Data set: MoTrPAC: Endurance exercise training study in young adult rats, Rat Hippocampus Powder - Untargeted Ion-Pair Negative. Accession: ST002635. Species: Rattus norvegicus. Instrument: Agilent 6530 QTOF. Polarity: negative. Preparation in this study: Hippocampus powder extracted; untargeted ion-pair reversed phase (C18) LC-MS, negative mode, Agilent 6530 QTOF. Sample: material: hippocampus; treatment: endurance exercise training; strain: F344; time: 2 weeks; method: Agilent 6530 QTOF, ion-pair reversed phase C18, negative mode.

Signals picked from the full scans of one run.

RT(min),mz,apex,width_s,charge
6.72,746.979,4.0e3,7,-
6.72,1022.984,3.9e3,8,1
6.72,724.996,3.7e3,7,-
6.72,440.991,3.2e3,8,-
6.72,1016.968,3.1e3,7,1
6.72,386.985,2.9e3,8,-
6.72,1185.035,2.8e3,6,1
6.72,844.955,2.7e3,7,1
6.72,650.959,2.3e3,7,-
6.72,672.940,2.3e3,8,-
6.72,822.972,2.3e3,7,-
6.72,1179.016,2.3e3,8,-
6.72,1194.999,2.2e3,6,-
6.72,1007.007,2.0e3,6,-
6.72,985.024,1.9e3,7,-
6.72,1044.964,1.8e3,9,-
6.72,1126.967,1.5e3,7,-
6.72,461.047,1.4e3,6,-
6.72,1130.958,1.3e3,7,-
6.72,942.937,1.2e3,7,-
6.72,492.980,1.2e3,6,-
6.74,472.063,5.8e3,7,1
6.74,828.988,5.7e3,6,1
6.74,552.983,4.9e3,7,-
6.74,925.007,4.7e3,8,1
6.74,1097.019,4.7e3,6,1
6.74,634.992,4.6e3,7,-
6.74,78.960,3.9e3,12,-
6.74,1112.988,3.7e3,7,1
6.74,850.971,3.0e3,8,1
6.74,940.975,3.0e3,7,1
6.74,752.994,3.0e3,8,-
6.74,570.954,2.0e3,6,-
6.74,1119.004,2.0e3,7,1
6.74,1108.976,1.8e3,5,-
6.74,592.937,1.5e3,5,-
6.74,1188.984,1.3e3,5,-
6.74,178.884,1.3e3,12,-
6.76,1038.950,2.8e3,8,-
6.76,866.936,2.4e3,6,-
